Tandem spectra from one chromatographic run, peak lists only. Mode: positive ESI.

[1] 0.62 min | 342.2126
"m/z","Relative"
"89.060","13"
"117.091","5"
"135.102","100"
"342.212","17"

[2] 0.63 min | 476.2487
"m/z","Relative"
"103.054","12"
"131.049","100"
"135.102","2"
"163.075","55"

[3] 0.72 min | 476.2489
"m/z","Relative"
"103.054","10"
"131.049","100"
"135.102","2"
"163.075","58"

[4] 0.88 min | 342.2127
"m/z","Relative"
"89.060","11"
"117.091","7"
"135.102","100"
"342.212","16"

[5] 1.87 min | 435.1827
"m/z","Relative"
"107.049","100"
"108.052","55"
"303.141","3"
"319.136","2"
"435.184","51"

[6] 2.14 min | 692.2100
"m/z","Relative"
"107.049","42"
"308.073","78"
"424.122","100"
"451.544","6"
"692.213","31"

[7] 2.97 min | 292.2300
"m/z","Relative"
"85.021","1"
"91.054","44"
"182.090","2"
"200.165","27"
"292.227","100"

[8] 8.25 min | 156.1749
"m/z","Relative"
"132.958","7"
"156.175","100"

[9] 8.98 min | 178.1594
"m/z","Relative"
"88.022","7"
"90.948","2"
"91.054","10"
"113.964","2"
"119.049","21"
"131.974","6"
"149.120","2"
"149.984","2"
"172.953","9"
"178.159","100"

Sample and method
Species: Cucumis melo
MS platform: Q Exactive
Preparation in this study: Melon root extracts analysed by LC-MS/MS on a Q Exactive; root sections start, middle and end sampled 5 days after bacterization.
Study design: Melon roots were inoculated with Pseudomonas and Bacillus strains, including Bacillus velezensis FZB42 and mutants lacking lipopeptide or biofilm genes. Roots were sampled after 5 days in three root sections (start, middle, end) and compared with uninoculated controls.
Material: root, start section
Time: 5 days
Project: bacterized roots
Repository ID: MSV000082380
